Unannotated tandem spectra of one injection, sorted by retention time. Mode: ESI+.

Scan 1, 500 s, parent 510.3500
strong (>30%): 510.347
medium (5-30%): 508.834 277.987 85.107 312.295 452.197 421.249 463.261
weak (<5%): 89.056 397.907 177.106 157.085 499.347 310.194 420.842 283.286 373.207 492.837 507.361 257.247 391.857 319.000 388.852

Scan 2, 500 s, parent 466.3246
strong (>30%): 466.318
medium (5-30%): 329.199 422.799
weak (<5%): 154.166 223.091 298.321 463.409 341.337 464.352 432.824 419.930 464.428 400.841 296.887 298.791 428.815

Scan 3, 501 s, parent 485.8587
strong (>30%): 483.369 166.089 289.157 481.250 438.840 133.087 131.067 484.354 400.157 477.860 351.193 478.342 89.063 175.097 261.133 123.118
medium (5-30%): 189.163 100.123 484.278 297.257 346.788 211.128 284.811 364.807 113.130

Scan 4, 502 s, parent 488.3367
strong (>30%): 488.331
medium (5-30%): 283.171 308.811 309.910 478.347 486.317
weak (<5%): 183.201 486.431 324.812 451.786 133.089 325.185 159.114 371.224 222.909 485.410 194.122 290.891 376.881 486.369 233.112 477.345 413.283 217.122 412.740 473.371

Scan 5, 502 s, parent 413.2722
strong (>30%): 411.340 342.851 411.083 115.078 366.399 394.404 322.122 356.865 171.005 177.088 300.893 375.250 225.095 325.286 352.397 350.292 369.799
medium (5-30%): 389.264

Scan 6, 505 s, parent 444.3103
strong (>30%): 442.239 442.352 147.113 90.977 335.147 420.834 184.890 343.000
medium (5-30%): 162.916

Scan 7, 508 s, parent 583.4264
strong (>30%): 267.175 299.190 398.380 107.090 305.225 384.741 311.257 382.828 520.779 442.764 521.734 373.234 462.719 502.758 581.444 518.818 162.917 480.819 537.697
medium (5-30%): 496.148 521.787 580.458

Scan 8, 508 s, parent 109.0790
strong (>30%): 109.079

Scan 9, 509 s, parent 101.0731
strong (>30%): 101.072
medium (5-30%): 101.107

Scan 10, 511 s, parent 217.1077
strong (>30%): 217.106 200.926

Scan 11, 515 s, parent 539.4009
strong (>30%): 254.243 537.540 268.853 312.266 178.905 175.011 302.061 536.398 537.457 283.281 268.969 420.336 478.791 282.288 360.853 520.407 451.410 326.043
medium (5-30%): 511.285 324.990

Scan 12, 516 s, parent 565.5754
strong (>30%): 310.309 282.282 281.295
medium (5-30%): 327.336 283.279 498.795 309.319 284.303 311.325 285.178 522.730 420.876 300.313 117.980 314.271 516.812 87.082 123.116 339.231 394.159 492.775 442.800 562.505 396.987 480.790 532.005
weak (<5%): 296.068 312.751

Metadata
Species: Homo sapiens
Instrument: maXis
Method: C18 reverse phase, ESI positive, maXis
Material: facial skin swab
Clinical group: healthy
Extract: ethanol-water 1:1
Study: Shiseido skin samples
Keywords: skin, beauty products
MassIVE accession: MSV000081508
